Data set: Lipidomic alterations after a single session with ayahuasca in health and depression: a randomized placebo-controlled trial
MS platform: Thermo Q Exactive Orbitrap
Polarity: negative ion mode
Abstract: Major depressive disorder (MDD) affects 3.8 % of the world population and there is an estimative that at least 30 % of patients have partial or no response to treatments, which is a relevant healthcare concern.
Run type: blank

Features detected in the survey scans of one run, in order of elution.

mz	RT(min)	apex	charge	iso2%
255.1238	1.07	6.9e4	-	-
396.8763	1.10	1.5e5	-	-
165.0407	1.10	1.2e5	-	-
319.1906	1.10	9.6e4	-	-
343.2347	1.10	9.6e4	-	-
393.1714	1.10	8.3e4	-	-
235.9207	1.10	6.9e4	-	-
140.9731	1.11	2.2e5	-	-
769.3356	1.11	2.0e5	-	-
346.2091	1.11	1.8e5	-	-
376.8911	1.11	1.3e5	-	-
796.3559	1.12	3.1e5	1	-
254.9066	1.12	1.3e5	-	-
249.1496	1.12	8.0e4	-	-
290.8835	1.12	7.4e4	-	-
146.9180	1.12	7.2e4	-	-
285.2072	1.12	7.2e4	-	-
491.2286	1.14	3.1e5	-	-
118.9695	1.14	1.6e5	-	-
237.9498	1.14	1.1e5	-	-
415.8867	1.15	1.2e5	-	-
141.0260	1.15	9.6e4	-	-
416.8839	1.15	7.5e4	-	-
130.0873	1.15	7.4e4	-	-
487.3131	1.17	1.5e5	-	-
490.2881	1.17	1.3e5	-	-
463.2693	1.17	1.1e5	-	-
811.3453	1.17	8.7e4	-	-
345.2029	1.18	3.6e5	-	-
127.9965	1.18	2.0e5	-	-
219.1058	1.20	4.2e5	-	-
835.3918	1.20	3.8e5	1	-
410.1617	1.21	1.2e5	-	-
838.3641	1.21	1.1e5	-	-
505.2445	1.21	1.0e5	-	-
407.1868	1.21	8.4e4	-	-
357.9744	1.21	7.3e4	-	-
456.8427	1.22	7.4e4	-	-
477.2493	1.23	1.6e5	-	-
147.0132	1.23	8.1e4	-	-
659.3214	1.23	7.0e4	-	-
495.1789	1.25	8.1e4	-	-
374.9486	1.25	7.7e4	-	-
239.0957	1.25	7.2e4	-	-
695.2993	1.26	3.2e5	1	34
144.0276	1.26	1.9e5	-	-
339.2901	1.26	7.8e4	-	-
214.9685	1.26	7.7e4	-	-
431.2284	1.28	7.9e4	-	-
146.9598	1.30	1.8e5	-	-
229.1444	1.30	7.5e4	-	-
172.9509	1.32	9.2e4	-	-
253.1441	1.32	7.8e4	-	-
345.1553	1.32	7.6e4	-	-
631.3925	1.33	1.1e5	-	-
223.0287	1.33	8.5e4	-	-
519.2597	1.33	8.0e4	-	-
284.9905	1.34	8.4e4	-	-
494.9078	1.34	7.4e4	-	-
147.0144	1.34	6.9e4	-	-
144.0277	1.36	2.3e5	-	-
146.9602	1.36	1.7e5	-	-
352.9380	1.36	1.4e5	-	-
162.9398	1.36	1.1e5	-	-
146.9192	1.36	7.3e4	-	-
761.3545	1.37	3.8e5	1	-
764.3290	1.37	1.7e5	1	-
402.9998	1.37	1.1e5	-	-
424.1777	1.37	7.0e4	-	-
430.8607	1.38	1.4e5	-	-
737.3089	1.38	8.8e4	-	-
374.9197	1.38	8.6e4	-	-
141.0112	1.39	3.8e5	-	-
320.9969	1.39	2.9e5	-	-
330.9016	1.39	1.9e5	-	-
142.9750	1.39	1.5e5	-	-
270.9351	1.41	1.8e5	-	-
238.9940	1.41	1.6e5	-	-
408.8789	1.41	9.9e4	-	-
625.1641	1.41	9.5e4	-	-
434.8862	1.41	8.7e4	-	-
141.0619	1.42	1.8e5	-	-
533.2757	1.43	3.7e5	1	-
1077.5211	1.43	8.5e4	-	-
197.1183	1.43	7.7e4	-	-
412.9047	1.44	1.8e5	-	-
689.1767	1.44	1.4e5	-	-
229.1080	1.44	7.3e4	-	-
397.2053	1.46	1.6e5	-	-
373.0103	1.47	7.4e4	-	-
165.0192	1.47	7.0e4	-	-
469.0287	1.47	6.9e4	-	-
376.9439	1.48	6.9e4	-	-
549.2943	1.49	1.4e5	-	-
474.9079	1.52	8.0e4	-	-
231.0873	1.52	7.5e4	-	-
499.1715	1.53	1.3e5	-	-
172.9512	1.53	9.8e4	-	-
123.0564	1.53	7.1e4	-	-
469.1396	1.54	3.9e5	-	-
431.1837	1.54	1.4e5	-	-
471.1365	1.54	1.3e5	-	-
257.1030	1.55	8.8e4	-	-
456.8432	1.55	7.9e4	-	-
293.1247	1.57	1.7e5	-	-
141.0267	1.59	8.5e4	-	-
211.9311	1.65	7.4e4	-	-
360.8789	1.66	7.0e4	-	-
444.8637	1.69	7.2e4	-	-
141.0629	1.70	1.4e5	-	-
470.2790	1.70	7.9e4	-	-
146.9603	1.71	1.5e5	-	-
245.1030	1.71	7.9e4	-	-
753.1883	1.71	7.3e4	-	-
130.9922	1.73	2.9e5	-	-
125.0431	1.73	2.7e5	-	-
442.8664	1.73	9.1e4	-	-
267.2330	1.73	7.0e4	-	-
547.8626	1.74	7.6e4	-	-
144.0277	1.75	1.8e5	-	-
293.9455	1.75	1.2e5	-	-
117.0193	1.75	9.2e4	-	-
475.8533	1.75	7.0e4	-	-
163.0764	1.76	7.9e4	-	-
467.3128	1.78	1.4e5	-	-
300.9120	1.78	1.2e5	-	-
347.8781	1.78	7.3e4	-	-
561.3070	1.79	1.6e5	-	-
364.9283	1.79	8.6e4	-	-
270.9263	1.79	7.7e4	-	-
339.2901	1.79	7.5e4	-	-
376.9436	1.80	7.8e4	-	-
146.9740	1.80	7.8e4	-	-
249.1495	1.80	7.4e4	-	-
817.2014	1.80	6.9e4	-	-
424.8560	1.81	7.8e4	-	-
547.2600	1.81	7.0e4	-	-
336.8935	1.84	1.1e5	-	-
365.8885	1.84	8.8e4	-	-
219.0072	1.84	7.1e4	-	-
259.1187	1.85	7.7e4	-	-
136.0165	1.85	7.5e4	-	-
243.1600	1.85	7.1e4	-	-
295.1190	1.86	1.9e5	-	-
141.0629	1.87	1.9e5	-	-
279.9179	1.87	1.5e5	-	-
355.1404	1.87	9.4e4	-	-
616.8232	1.89	7.3e4	-	-
255.1237	1.89	7.3e4	-	-
116.9725	1.90	4.5e5	-	-
336.9639	1.90	4.5e5	-	-
418.9128	1.90	3.2e5	-	-
358.9453	1.90	3.1e5	-	-
381.0090	1.90	3.0e5	-	-
209.0043	1.90	1.9e5	-	-
478.9339	1.90	1.9e5	-	-
418.9669	1.90	1.9e5	-	-
291.0076	1.90	1.8e5	-	-
440.9490	1.90	1.1e5	-	-
397.9307	1.90	1.0e5	-	-
500.9157	1.90	1.0e5	-	-
463.0123	1.90	9.9e4	-	-
183.0047	1.90	8.6e4	-	-
359.2077	1.90	7.1e4	-	-
197.9632	1.91	2.8e5	-	-
144.0277	1.91	2.2e5	-	-
469.0289	1.91	1.5e5	-	-
263.0125	1.91	1.2e5	-	-
373.0102	1.91	1.2e5	-	-
401.2179	1.91	9.0e4	-	-
230.0280	1.92	1.8e5	-	-
402.9999	1.92	1.4e5	-	-
381.2105	1.92	1.3e5	-	-
314.8733	1.94	1.3e5	-	-
239.0952	1.94	7.2e4	-	-
183.0330	1.94	7.0e4	-	-
146.9601	1.95	1.8e5	-	-
171.0662	1.95	8.3e4	-	-
231.1752	1.96	1.3e5	-	-
327.0003	1.96	9.1e4	-	-
470.2794	1.96	8.2e4	-	-
283.1915	1.96	7.2e4	-	-
141.0271	1.97	8.7e4	-	-
251.1481	1.97	7.0e4	-	-
467.3120	1.98	2.1e5	-	-
140.9735	1.98	1.6e5	-	-
345.1554	2.01	7.3e4	-	-
489.2765	2.01	7.2e4	-	-
172.9499	2.02	1.1e5	-	-
247.1701	2.02	1.0e5	-	-
332.8838	2.05	1.5e5	-	-
516.8093	2.05	8.3e4	-	-
285.2071	2.05	8.2e4	-	-
396.1459	2.07	8.2e4	-	-
153.0921	2.07	7.5e4	-	-
801.4758	2.10	3.0e5	1	-
435.8608	2.12	1.5e5	-	-
172.9501	2.16	9.5e4	-	-
374.9487	2.17	6.9e4	-	-
116.0798	2.18	8.4e4	-	-
357.9745	2.19	7.9e4	-	-
387.2023	2.19	7.0e4	-	-
301.1293	2.19	6.9e4	-	-
508.8125	2.22	1.7e5	-	-
294.9426	2.22	8.5e4	-	-
141.0112	2.23	3.0e5	-	-
111.0200	2.23	7.2e4	-	-
140.9863	2.24	8.8e4	-	-
131.0350	2.24	8.5e4	-	-
172.9655	2.28	1.1e5	-	-
361.1867	2.28	7.0e4	-	-
654.8080	2.29	1.1e5	-	-
249.1496	2.32	7.8e4	-	-
334.9383	2.32	7.6e4	-	-
286.9508	2.32	7.3e4	-	-
456.8432	2.33	7.1e4	-	-
175.9541	2.34	7.0e4	-	-
139.0071	2.38	7.9e4	-	-
141.0112	2.39	2.8e5	-	-
172.9502	2.39	9.9e4	-	-
153.0921	2.40	7.4e4	-	-
333.2284	2.40	6.9e4	-	-
144.0278	2.47	1.1e5	-	-
343.1759	2.47	7.0e4	-	-
431.2283	2.47	7.0e4	-	-
376.9436	2.50	7.8e4	-	-
294.1792	2.50	7.5e4	-	-
141.0260	2.51	9.0e4	-	-
310.9564	2.51	8.5e4	-	-
350.8500	2.51	7.9e4	-	-
387.2025	2.51	7.2e4	-	-
146.9603	2.53	1.6e5	-	-
172.9507	2.53	1.0e5	-	-
122.0248	2.53	7.6e4	-	-
128.0046	2.56	7.5e4	-	-
392.8508	2.56	7.4e4	-	-
255.1238	2.56	7.1e4	-	-
509.8122	2.58	8.2e4	-	-
172.1061	2.59	7.0e4	-	-
141.0111	2.60	3.0e5	-	-
470.2854	2.60	7.8e4	-	-
415.8866	2.63	9.8e4	-	-
214.9685	2.64	9.7e4	-	-
171.0663	2.64	8.1e4	-	-
213.1133	2.64	7.9e4	-	-
333.1554	2.64	7.7e4	-	-
452.2940	2.66	8.0e4	-	-
360.8789	2.69	7.9e4	-	-
147.0136	2.69	6.9e4	-	-
117.0193	2.71	8.6e4	-	-
111.0200	2.71	7.6e4	-	-
140.9720	2.72	1.5e5	-	-
172.9655	2.74	9.5e4	-	-
205.1597	2.75	3.3e5	-	-
430.8355	2.75	2.7e5	-	-
572.8053	2.75	1.6e5	-	-
470.8279	2.75	8.7e4	-	-
134.8651	2.75	7.2e4	-	-
345.1554	2.75	7.1e4	-	-
279.9179	2.76	1.1e5	-	-
172.9510	2.76	8.7e4	-	-
146.9604	2.77	1.5e5	-	-
163.0400	2.77	9.4e4	-	-
301.1294	2.77	6.9e4	-	-
141.0606	2.79	1.4e5	-	-
357.1917	2.79	8.7e4	-	-
431.3013	2.79	8.4e4	-	-
147.9702	2.80	9.5e4	-	-
241.1446	2.81	1.0e5	-	-
494.8280	2.82	1.1e5	-	-
550.7688	2.82	7.4e4	-	-
452.8727	2.85	1.1e5	-	-
146.9606	2.87	1.6e5	-	-
436.8582	2.88	9.7e4	-	-
372.8651	2.90	2.0e5	-	-
352.8571	2.90	9.0e4	-	-
146.9600	2.91	1.5e5	-	-
274.8793	2.93	9.2e4	-	-
175.0975	2.93	9.0e4	-	-
136.9360	2.95	1.1e5	-	-
172.9653	2.96	9.1e4	-	-
319.0338	2.96	7.0e4	-	-
294.8882	2.97	2.9e5	-	-
141.0124	2.97	1.8e5	-	-
396.1460	2.97	7.2e4	-	-
371.8681	2.98	2.8e5	-	-
448.8461	2.98	1.2e5	-	-
512.8384	2.99	1.5e5	-	-
290.8835	2.99	8.9e4	-	-
223.0279	2.99	7.1e4	-	-
339.2902	3.01	7.8e4	-	-
197.1184	3.01	7.2e4	-	-
183.0047	3.03	7.4e4	-	-
225.1495	3.03	7.2e4	-	-
172.9656	3.04	8.5e4	-	-
125.9000	3.04	7.0e4	-	-
358.9518	3.06	8.9e4	-	-
171.0663	3.06	8.3e4	-	-
432.8325	3.06	7.1e4	-	-
100.9336	3.07	7.5e4	-	-
394.9030	3.08	7.8e4	-	-
267.2330	3.08	7.8e4	-	-
147.0134	3.08	7.5e4	-	-
350.8499	3.11	8.1e4	-	-
293.8911	3.12	4.4e5	-	-
348.2755	3.12	9.2e4	-	-
117.0558	3.12	8.2e4	-	-
426.8527	3.12	7.1e4	-	-
165.0193	3.13	2.4e5	-	-
339.1396	3.13	9.6e4	-	-
215.1652	3.13	7.7e4	-	-
251.1483	3.13	6.9e4	-	-
347.1714	3.14	3.0e5	-	-
529.8519	3.14	7.8e4	-	-
337.1427	3.16	2.5e5	-	-
290.8834	3.16	7.4e4	-	-
424.8561	3.18	1.4e5	-	-
142.0121	3.18	9.4e4	-	-
366.8859	3.19	3.4e5	-	-
134.8651	3.19	9.6e4	-	-
471.8825	3.19	8.4e4	-	-
141.0113	3.21	2.8e5	-	-
393.9041	3.21	2.2e5	-	-
547.8627	3.21	1.2e5	-	-
235.9209	3.21	9.7e4	-	-
442.8665	3.22	2.0e5	-	-
146.9600	3.22	1.7e5	-	-
175.9542	3.22	7.5e4	-	-
412.8740	3.23	1.5e5	-	-
243.9531	3.23	7.5e4	-	-
163.0764	3.23	6.9e4	-	-
147.9630	3.24	1.9e5	-	-
452.2943	3.25	7.8e4	-	-
165.0193	3.25	7.6e4	-	-
410.1620	3.25	7.2e4	-	-
538.9983	3.27	2.5e5	-	-
217.0171	3.27	1.5e5	-	-
117.0558	3.27	7.9e4	-	-
351.2206	3.27	7.3e4	-	-
271.2280	3.28	1.1e5	-	-
125.8998	3.28	1.1e5	-	-
146.9184	3.28	7.6e4	-	-
232.9308	3.28	7.1e4	-	-
172.9500	3.30	9.9e4	-	-
431.8350	3.30	9.2e4	-	-
230.0280	3.30	7.3e4	-	-
493.3386	3.30	7.2e4	-	-
189.9795	3.32	1.8e5	-	-
248.0798	3.32	1.2e5	-	-
330.8927	3.33	2.7e5	-	-
412.8953	3.33	1.9e5	-	-
358.9510	3.33	8.6e4	-	-
271.9257	3.33	7.4e4	-	-
471.2821	3.33	7.3e4	-	-
348.8755	3.34	2.7e5	-	-
141.0111	3.34	2.7e5	-	-
532.9813	3.34	2.2e5	-	-
217.0905	3.34	1.5e5	-	-
290.9059	3.34	1.4e5	-	-
286.9509	3.34	8.8e4	-	-
390.9137	3.35	2.2e5	-	-
385.9704	3.35	1.7e5	-	-
141.0244	3.35	1.1e5	-	-
118.0411	3.35	1.0e5	-	-
401.9996	3.35	8.3e4	-	-
209.9341	3.37	2.6e5	-	-
216.9944	3.38	3.6e5	-	-
357.1917	3.38	8.1e4	-	-
203.9908	3.39	2.0e5	-	-
217.0880	3.39	1.9e5	-	-
219.9991	3.39	1.3e5	-	-
387.2025	3.39	8.3e4	-	-
285.2074	3.39	8.0e4	-	-
255.9486	3.40	4.1e5	-	-
344.9988	3.40	2.5e5	-	-
434.9319	3.40	1.4e5	-	-
274.9622	3.40	1.1e5	-	-
300.0810	3.40	8.6e4	-	-
174.9924	3.41	3.4e5	-	-
314.9159	3.41	2.8e5	-	-
365.0315	3.41	2.7e5	-	-
204.0264	3.41	2.2e5	-	-
176.9809	3.41	1.8e5	-	-
217.0172	3.41	1.8e5	-	-
614.9843	3.41	1.8e5	-	-
276.9313	3.41	1.2e5	-	-
523.0206	3.41	1.1e5	-	-
345.0344	3.41	1.0e5	-	-
427.0019	3.41	8.5e4	-	-
212.9284	3.41	7.8e4	-	-
368.9029	3.41	7.8e4	-	-
139.0071	3.41	7.4e4	-	-
441.0178	3.43	4.3e5	-	-
285.0261	3.43	3.0e5	-	-
400.9982	3.43	3.0e5	-	-
517.0037	3.43	2.2e5	-	-
314.9804	3.43	2.0e5	-	-
189.0073	3.43	1.6e5	-	-
396.9819	3.43	1.3e5	-	-
344.0385	3.43	1.3e5	-	-
